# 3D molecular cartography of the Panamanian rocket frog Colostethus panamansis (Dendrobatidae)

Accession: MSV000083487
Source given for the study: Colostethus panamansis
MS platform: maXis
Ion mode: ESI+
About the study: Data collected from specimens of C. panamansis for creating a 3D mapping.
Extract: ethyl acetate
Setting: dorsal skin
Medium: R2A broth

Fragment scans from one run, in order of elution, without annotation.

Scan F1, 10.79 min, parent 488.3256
#m/z,Relative
109.102,3
119.039,3
121.102,2
123.121,2
131.034,2
134.999,3
137.046,100
138.048,3
167.161,3
185.023,2
300.106,2
335.300,4
443.337,2
444.351,10
445.349,4
446.344,3
471.331,29
472.343,6

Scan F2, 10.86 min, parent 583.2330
#m/z,Relative
123.041,71
195.097,80
205.155,91
267.189,87
293.080,70
298.147,74
319.158,72
325.244,77
345.207,100
346.029,71
361.287,82
434.303,72
467.181,88
481.249,71
522.265,77
564.323,73
581.356,77
581.390,72

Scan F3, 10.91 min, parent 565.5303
#m/z,Relative
99.078,6
166.082,6
224.096,7
251.097,6
263.156,6
282.280,81
283.287,13
293.214,9
299.307,18
300.308,7
309.323,23
310.311,53
311.315,20
319.230,7
327.341,18
341.080,6
562.768,6
563.380,100

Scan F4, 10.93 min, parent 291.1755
#m/z,Relative
161.099,2
203.108,4
217.128,2
217.160,2
219.137,2
233.155,16
234.156,2
249.185,100
250.187,18

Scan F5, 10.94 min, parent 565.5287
#m/z,Relative
97.065,7
149.994,7
152.150,6
219.110,6
249.180,7
281.301,8
282.280,100
283.285,24
299.305,11
306.249,7
309.323,13
310.311,47
311.318,15
312.325,8
327.338,34
369.293,6
377.161,6
563.371,14

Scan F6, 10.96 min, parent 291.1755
#m/z,Relative
109.101,5
115.082,6
123.084,4
147.038,6
152.037,4
166.132,4
192.105,4
212.151,4
213.166,4
217.171,4
229.166,7
230.158,4
233.155,19
234.163,4
249.186,100
250.190,22
276.171,4
289.130,8

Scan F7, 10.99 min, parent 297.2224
#m/z,Relative
95.046,62
98.972,55
109.070,61
141.125,61
165.047,59
166.105,75
179.083,60
181.159,63
183.171,53
189.074,60
191.150,62
212.212,60
222.173,60
223.030,78
234.207,72
260.163,58
283.024,100
284.028,78

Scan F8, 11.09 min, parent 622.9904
#m/z,Relative
269.937,6
287.947,6
289.941,7
311.950,6
331.958,15
351.963,10
354.943,7
393.971,29
413.978,15
415.972,12
455.987,20
457.981,9
475.995,24
477.990,39
478.986,7
540.008,100
541.008,14
558.013,33

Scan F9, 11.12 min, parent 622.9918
#m/z,Relative
204.975,6
287.947,7
290.927,8
331.954,11
353.951,6
371.973,6
393.969,18
395.970,5
413.980,8
415.972,18
455.989,11
457.986,6
475.989,19
477.990,36
478.998,5
540.005,100
541.009,12
558.012,30

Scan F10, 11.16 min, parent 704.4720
#m/z,Relative
109.100,7
125.134,10
145.109,8
159.052,6
197.078,10
224.069,6
233.167,6
233.228,10
251.234,10
255.099,6
267.075,7
295.282,11
319.215,7
325.280,9
355.071,13
406.306,7
563.502,100
564.505,24

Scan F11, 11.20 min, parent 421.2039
#m/z,Relative
141.089,6
146.983,33
151.112,3
165.001,4
203.045,5
221.056,56
235.134,3
241.177,3
280.179,3
291.280,3
310.207,3
321.145,100
322.148,18
323.159,3
381.285,3
382.296,3
399.227,3
403.288,4

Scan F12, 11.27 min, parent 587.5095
#m/z,Relative
137.061,73
153.962,56
165.125,52
173.077,58
181.080,54
211.094,52
228.087,61
261.187,100
293.208,58
295.146,55
313.291,68
325.206,54
331.955,51
375.150,54
557.999,90
584.266,64
584.385,55
585.282,59

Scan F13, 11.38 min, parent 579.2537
#m/z,Relative
124.045,8
133.059,7
173.014,11
179.106,7
212.158,7
214.985,8
223.089,11
250.127,8
262.032,8
267.289,7
301.139,100
301.215,7
302.148,27
333.295,8
351.293,17
365.232,7
518.289,12
561.502,7

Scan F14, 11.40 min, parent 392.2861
#m/z,Relative
109.102,49
144.076,27
179.027,29
179.062,28
215.109,33
220.006,32
250.180,100
251.180,42
264.195,81
292.087,29
308.167,32
315.008,27
320.216,28
351.203,32
355.277,32
375.310,26
390.249,29
390.294,30

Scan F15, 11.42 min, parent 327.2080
#m/z,Relative
109.103,31
124.093,40
130.150,32
133.032,33
135.098,24
138.055,40
147.114,28
156.096,32
181.093,34
193.045,28
202.098,22
215.186,35
243.115,28
268.154,29
283.178,23
311.028,50
311.181,32
325.214,100

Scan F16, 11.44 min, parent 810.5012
#m/z,Relative
117.093,11
133.087,75
134.095,12
147.079,10
173.095,10
175.094,13
177.111,39
209.114,17
211.134,26
247.206,62
248.208,14
291.231,100
292.237,21
317.250,21
335.259,13
392.312,14
394.330,17
793.534,38

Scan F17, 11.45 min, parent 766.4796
#m/z,Relative
121.067,15
133.086,71
134.087,9
147.085,9
149.098,8
165.092,21
177.112,34
209.114,9
211.134,9
247.206,78
248.210,19
273.221,9
291.233,100
292.237,19
309.190,8
392.308,13
394.332,13
749.502,23

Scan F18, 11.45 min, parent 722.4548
#m/z,Relative
133.086,66
147.082,18
163.109,12
165.091,19
177.111,36
178.116,13
193.119,13
209.119,16
211.135,12
221.140,15
247.204,69
248.210,22
273.218,14
291.232,100
292.233,27
309.194,12
335.261,18
705.484,25

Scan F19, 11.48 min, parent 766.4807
#m/z,Relative
133.087,100
147.082,19
149.096,19
163.112,15
165.094,12
167.106,12
175.092,10
177.114,31
221.141,21
237.132,15
247.205,56
248.211,22
273.138,10
291.233,69
292.235,14
335.253,14
749.503,27
750.507,25

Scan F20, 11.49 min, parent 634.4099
#m/z,Relative
121.067,14
133.086,37
147.080,14
148.082,8
165.091,25
177.113,19
209.120,12
247.205,100
248.213,20
253.147,10
273.219,19
291.230,77
292.233,20
319.220,8
335.261,8
337.235,9
491.290,19
617.422,23

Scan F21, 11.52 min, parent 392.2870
#m/z,Relative
109.105,16
111.087,19
123.114,17
149.020,16
154.046,19
160.127,16
175.101,20
195.166,16
197.088,15
227.201,30
236.162,46
250.172,22
265.200,24
322.139,17
334.158,16
356.194,16
371.248,15
390.297,100

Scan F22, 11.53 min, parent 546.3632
#m/z,Relative
121.067,24
133.086,24
135.083,10
147.083,11
157.140,8
165.092,25
191.103,11
205.197,8
207.134,8
209.118,16
247.205,100
248.207,19
291.232,76
292.237,14
359.204,11
403.230,13
529.373,19
530.373,9

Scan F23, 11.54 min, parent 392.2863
#m/z,Relative
120.091,31
123.082,33
140.044,18
145.051,26
167.097,18
171.011,23
174.103,25
180.103,20
204.020,16
236.159,51
249.222,20
319.091,23
328.270,17
331.115,20
333.238,19
335.255,17
358.232,23
390.299,100

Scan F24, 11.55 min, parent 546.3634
#m/z,Relative
115.075,9
121.066,53
123.088,12
133.087,54
147.080,22
165.092,46
166.088,9
209.114,19
245.195,9
247.206,100
251.123,9
261.140,9
291.233,73
292.232,11
403.239,18
419.001,11
529.371,28
530.380,14

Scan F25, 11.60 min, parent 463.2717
#m/z,Relative
167.056,28
171.063,47
201.070,25
209.014,25
211.026,56
223.075,33
225.042,75
227.021,100
228.022,30
245.034,23
255.119,29
299.065,86
304.197,21
337.158,27
347.259,22
378.202,34
418.174,22
460.327,46

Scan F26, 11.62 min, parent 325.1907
#m/z,Relative
107.075,69
140.101,70
147.122,59
177.087,59
183.145,61
191.099,64
206.117,61
207.101,66
222.107,88
226.116,77
234.195,67
237.106,61
253.106,67
267.122,96
279.132,60
279.169,60
310.184,81
310.311,100

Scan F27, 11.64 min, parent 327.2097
#m/z,Relative
99.026,6
109.101,7
110.064,6
137.053,7
161.130,7
165.125,6
171.115,6
237.104,7
252.129,5
253.143,6
269.249,5
273.141,5
285.124,5
298.185,9
307.281,5
310.315,6
315.206,8
325.216,100

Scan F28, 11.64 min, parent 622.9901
#m/z,Relative
287.948,6
289.940,9
291.939,7
311.958,6
331.956,10
353.950,10
393.970,28
395.965,6
413.975,13
415.976,17
455.984,20
457.989,8
475.989,23
477.993,36
540.006,100
541.009,13
558.018,29
559.020,7

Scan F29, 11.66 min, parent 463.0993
#m/z,Relative
115.080,7
167.059,10
207.033,8
208.034,6
223.063,50
224.063,15
225.044,90
226.048,14
227.024,29
228.023,11
268.995,6
269.981,5
281.053,25
283.031,10
285.009,16
299.062,100
300.064,36
301.066,9

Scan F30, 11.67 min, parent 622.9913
#m/z,Relative
269.938,7
287.948,6
289.946,9
325.214,24
327.230,7
329.958,9
331.953,23
349.962,6
351.966,7
393.968,22
413.980,18
415.968,22
455.983,13
475.991,17
477.988,39
540.004,100
541.008,12
558.019,49

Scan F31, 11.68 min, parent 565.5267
#m/z,Relative
173.101,4
175.149,3
281.296,10
282.279,100
283.227,5
283.285,31
284.284,3
291.227,6
299.305,18
300.303,6
309.326,20
310.312,93
311.314,22
325.208,4
327.338,28
404.992,3
415.280,4
563.379,3

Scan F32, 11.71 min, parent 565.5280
#m/z,Relative
147.011,3
252.132,4
267.119,3
281.139,4
281.295,21
282.278,100
283.285,15
287.159,4
299.307,29
300.314,4
309.326,30
310.311,92
311.315,34
325.226,3
327.338,17
328.340,9
391.310,3
563.418,13

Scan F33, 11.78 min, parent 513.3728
#m/z,Relative
133.087,11
144.082,12
158.096,5
168.089,5
174.095,17
254.191,43
272.201,100
273.204,15
322.214,10
327.200,9
339.243,13
340.264,7
353.258,20
354.246,6
477.383,31
478.382,11
495.394,22
496.392,5

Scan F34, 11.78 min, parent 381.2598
#m/z,Relative
112.075,19
121.060,28
180.103,20
193.084,21
195.136,13
217.195,14
225.157,22
234.114,32
236.129,13
237.104,14
251.052,11
252.043,13
253.054,12
263.134,13
282.231,13
291.167,42
336.228,100
337.231,21

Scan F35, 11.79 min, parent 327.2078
#m/z,Relative
102.085,36
129.069,29
135.121,26
151.083,27
164.121,41
174.092,35
191.148,26
235.136,29
236.959,41
252.159,30
254.166,26
265.085,28
280.157,24
282.176,25
284.245,32
289.245,27
292.197,26
325.215,100

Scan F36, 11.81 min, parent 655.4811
#m/z,Relative
145.058,7
233.226,8
251.239,12
280.262,20
308.262,10
323.187,6
326.265,10
337.024,17
355.041,5
393.087,20
395.292,11
525.178,31
526.185,12
581.241,100
582.245,38
583.251,10
637.303,71
638.310,24

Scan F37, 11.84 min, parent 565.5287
#m/z,Relative
123.045,4
181.085,3
228.232,3
243.158,4
281.297,11
282.279,100
283.283,17
299.306,24
300.308,7
308.297,3
309.281,4
309.327,14
310.311,79
311.315,19
323.122,7
327.339,20
562.399,6
563.396,12

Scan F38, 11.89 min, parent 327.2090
#m/z,Relative
95.082,12
109.102,44
110.106,14
123.078,14
123.117,12
137.053,14
149.062,13
164.148,13
167.059,13
185.073,99
186.077,19
213.067,23
230.110,16
280.143,65
285.154,13
297.185,12
310.309,24
325.216,100

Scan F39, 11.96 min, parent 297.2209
#m/z,Relative
135.127,53
137.073,68
139.102,47
164.995,59
179.067,81
201.090,53
227.113,59
228.149,68
237.112,100
238.114,52
241.163,51
250.159,69
250.183,64
282.275,88
283.258,84
295.116,53
295.152,82
295.215,84

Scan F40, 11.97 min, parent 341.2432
#m/z,Relative
95.085,46
97.025,59
113.061,54
132.987,59
137.087,42
169.059,46
181.082,38
186.042,46
193.082,62
215.161,42
223.083,47
243.152,38
294.171,41
295.170,42
301.063,39
325.232,44
339.120,38
339.230,100

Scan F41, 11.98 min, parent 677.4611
#m/z,Relative
99.081,14
252.238,17
268.310,13
308.257,17
348.250,35
363.245,15
379.183,13
395.288,15
404.306,32
435.279,100
436.282,40
545.479,16
572.466,25
590.473,83
591.471,27
616.512,14
659.485,40
660.503,18

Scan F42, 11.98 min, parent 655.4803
#m/z,Relative
106.051,13
133.092,13
135.117,17
137.131,10
145.063,50
149.133,13
163.073,16
233.232,14
251.236,58
280.264,51
281.270,14
308.260,100
309.260,17
326.272,45
395.293,30
396.299,11
413.305,35
459.278,12

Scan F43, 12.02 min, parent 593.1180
#m/z,Relative
167.056,34
225.044,14
239.094,45
266.999,18
285.010,76
286.010,23
287.009,11
299.065,65
300.067,12
303.018,27
309.326,9
310.312,40
344.980,13
355.070,100
356.070,30
373.074,10
419.006,16
591.375,10

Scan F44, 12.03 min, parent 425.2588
#m/z,Relative
107.080,60
121.106,47
137.012,43
149.025,52
150.026,72
157.123,54
171.013,100
177.088,48
179.070,65
193.080,57
224.196,52
237.108,51
241.102,46
296.073,61
298.166,77
365.192,47
423.129,46
423.223,65

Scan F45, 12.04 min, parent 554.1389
#m/z,Relative
223.064,83
224.063,21
225.043,85
226.044,18
267.001,12
281.052,17
285.011,52
286.009,18
299.062,90
300.062,26
301.059,13
303.021,15
355.070,100
356.071,24
357.068,17
359.026,11
371.101,14
373.083,11

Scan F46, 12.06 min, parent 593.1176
#m/z,Relative
167.056,16
239.097,65
240.099,17
267.001,13
281.047,19
285.010,92
299.062,40
303.017,22
304.018,13
309.329,19
310.311,61
311.312,19
355.070,100
356.066,19
357.064,19
374.078,12
400.989,14
418.997,26

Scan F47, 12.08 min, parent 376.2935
#m/z,Relative
97.064,57
99.046,54
123.064,93
133.101,65
151.100,72
167.143,55
185.046,100
194.031,47
208.141,50
217.198,66
235.240,66
272.214,82
275.155,57
307.174,64
319.177,57
319.227,47
360.196,53
374.287,100

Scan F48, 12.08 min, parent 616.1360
#m/z,Relative
167.056,26
239.095,39
240.096,29
241.094,49
285.011,24
286.011,23
287.007,37
299.062,31
300.062,30
301.059,44
302.060,24
355.071,29
356.071,51
357.068,100
358.068,71
359.065,41
420.991,20
421.994,21

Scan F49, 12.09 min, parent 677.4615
#m/z,Relative
128.032,12
209.081,11
255.129,10
348.251,12
349.251,11
376.315,15
417.274,14
435.283,100
436.288,16
544.459,9
590.469,82
591.477,22
607.379,10
615.492,9
616.520,14
659.491,16
660.487,8
674.467,10

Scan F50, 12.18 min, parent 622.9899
#m/z,Relative
248.977,5
289.940,6
291.945,6
309.954,8
311.945,4
331.953,7
349.969,5
393.970,12
413.981,12
415.973,13
455.984,13
457.982,7
475.997,16
477.987,21
540.004,100
541.012,4
558.018,18
621.418,5

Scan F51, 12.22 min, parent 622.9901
#m/z,Relative
186.967,6
208.968,6
269.935,7
287.941,5
289.948,5
311.945,9
329.957,5
373.966,6
376.317,5
391.976,6
393.975,18
415.975,9
455.987,16
475.993,23
477.989,24
540.007,100
541.007,13
558.012,40

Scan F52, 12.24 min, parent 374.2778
#m/z,Relative
97.019,63
109.103,100
123.046,65
123.113,61
126.034,54
135.083,67
137.131,76
155.066,51
163.153,56
177.125,60
191.103,70
207.128,57
247.013,62
275.293,59
295.048,56
299.050,56
299.179,58
357.205,58

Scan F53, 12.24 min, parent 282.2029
#m/z,Relative
95.079,10
106.065,11
123.085,8
124.076,7
134.097,100
135.102,10
149.024,11
150.065,8
165.104,6
170.098,14
187.113,6
196.109,11
210.130,19
211.137,36
235.143,8
238.111,7
239.145,16
244.124,11

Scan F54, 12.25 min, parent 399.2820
#m/z,Relative
123.083,29
125.101,16
167.073,20
168.101,21
206.115,16
209.080,49
209.114,16
251.089,16
256.135,17
267.079,19
291.167,51
292.178,18
336.228,100
361.232,17
373.322,16
381.206,18
397.181,23
397.278,23

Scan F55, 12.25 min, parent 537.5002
#m/z,Relative
281.294,10
282.279,100
283.283,15
299.306,12
535.390,6

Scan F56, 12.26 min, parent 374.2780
#m/z,Relative
155.144,44
182.089,33
183.102,34
184.039,44
209.017,39
224.970,38
225.076,35
229.009,48
247.012,100
247.076,38
249.131,38
286.245,39
295.172,37
299.236,34
317.203,33
355.197,40
360.153,46
372.231,49

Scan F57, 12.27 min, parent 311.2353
#m/z,Relative
110.102,32
123.044,55
145.099,37
165.091,26
179.065,41
181.134,24
194.057,23
194.136,24
209.109,34
210.109,29
219.170,27
221.109,25
249.159,26
266.141,41
268.171,42
269.174,26
277.142,24
309.166,100

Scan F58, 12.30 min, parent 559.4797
#m/z,Relative
111.073,74
123.042,48
147.082,49
201.071,50
223.065,52
227.755,51
239.086,69
242.136,53
251.039,52
259.008,59
281.106,51
287.235,58
291.227,49
355.135,44
377.334,51
409.261,44
501.383,62
557.408,100

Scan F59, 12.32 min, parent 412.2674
#m/z,Relative
109.104,3
123.116,2
164.096,2
183.069,2
209.074,2
225.045,3
265.186,2
309.330,2
353.262,3
365.227,2
376.317,100
377.323,21

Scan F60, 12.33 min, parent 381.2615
#m/z,Relative
110.106,11
121.105,12
123.117,11
126.094,39
179.083,16
206.119,14
234.111,33
235.135,18
236.128,18
263.138,30
264.136,11
279.167,18
283.209,12
291.172,75
336.225,100
338.239,16
364.321,26
379.271,23

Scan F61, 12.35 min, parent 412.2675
#m/z,Relative
376.319,100
377.320,16
378.325,4

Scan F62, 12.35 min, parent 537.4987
#m/z,Relative
254.247,3
281.295,16
282.278,100
283.282,18
285.047,2
299.305,14
300.305,2
327.196,2
535.339,32

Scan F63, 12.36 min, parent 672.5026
#m/z,Relative
106.051,14
133.081,7
145.062,28
163.070,13
233.226,13
251.234,20
252.242,7
280.263,48
281.264,16
308.257,100
309.264,27
326.269,42
327.275,6
330.263,6
395.289,38
396.292,19
413.301,40
637.516,14

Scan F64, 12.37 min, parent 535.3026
#m/z,Relative
139.069,2
254.251,3
255.252,3
281.295,22
282.279,100
283.285,17
299.305,16
300.311,4
310.314,3
376.316,4

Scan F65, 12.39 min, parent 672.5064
#m/z,Relative
106.050,12
145.060,21
163.072,10
233.229,12
234.232,7
251.236,31
280.265,36
281.274,8
298.274,13
308.259,100
309.262,20
326.268,37
330.261,7
377.283,6
395.288,30
396.304,6
413.301,34
637.512,19

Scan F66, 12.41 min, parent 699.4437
#m/z,Relative
150.016,8
167.063,7
223.062,12
287.199,14
299.065,10
355.069,15
359.028,15
395.258,8
397.294,7
427.249,20
428.262,9
457.269,22
554.462,9
651.467,12
669.479,100
670.475,40
671.483,13
697.338,7

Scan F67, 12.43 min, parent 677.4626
#m/z,Relative
128.031,10
251.240,6
308.261,8
348.254,20
349.252,12
414.308,7
417.271,14
435.282,81
436.283,18
495.257,7
544.478,6
572.469,8
590.473,100
591.475,36
607.377,7
615.503,9
659.499,26
660.496,17

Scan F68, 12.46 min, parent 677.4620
#m/z,Relative
128.033,11
179.069,6
328.291,5
348.246,13
417.271,11
435.281,100
436.286,18
495.270,10
544.463,10
551.323,10
572.472,8
590.473,83
591.475,24
592.487,6
607.390,5
615.503,6
659.494,36
660.498,7

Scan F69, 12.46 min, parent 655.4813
#m/z,Relative
106.053,19
145.061,51
149.132,6
163.072,13
193.198,6
233.226,27
251.236,39
280.263,61
281.266,11
308.258,100
309.261,23
326.273,17
369.275,8
395.293,37
396.295,17
413.300,20
414.293,10
637.517,9

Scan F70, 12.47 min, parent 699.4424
#m/z,Relative
145.062,6
150.012,6
285.011,12
287.198,17
308.260,13
355.070,15
385.245,7
395.263,10
427.257,31
428.257,12
429.090,6
457.272,28
554.450,13
651.453,6
669.478,100
670.487,33
671.497,8
697.445,6

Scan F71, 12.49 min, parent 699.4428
#m/z,Relative
123.080,11
150.014,8
280.268,7
287.197,15
308.257,13
339.149,10
355.064,9
369.246,8
376.317,8
395.262,7
395.302,7
413.300,7
427.255,43
457.262,15
669.477,100
670.478,28
672.486,7
697.340,10

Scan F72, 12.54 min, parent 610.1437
#m/z,Relative
149.044,13
167.056,37
239.095,66
240.096,16
241.093,10
266.997,13
281.051,11
285.010,41
286.011,13
299.062,49
300.062,15
303.020,10
355.068,100
356.068,31
357.064,22
400.985,16
418.995,17
419.994,10

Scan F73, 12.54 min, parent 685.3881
#m/z,Relative
123.043,48
163.066,53
223.060,64
233.071,48
265.115,45
295.144,43
311.155,44
325.262,44
379.178,71
385.240,44
413.294,51
496.273,56
497.278,80
552.343,69
553.338,62
607.383,51
665.461,100
683.490,47

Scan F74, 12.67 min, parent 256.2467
#m/z,Relative
97.098,13
102.095,21
107.089,10
112.078,10
155.071,23
156.083,12
160.074,9
175.114,11
192.098,11
194.120,13
201.028,9
210.111,16
212.129,100
213.132,36
240.133,10
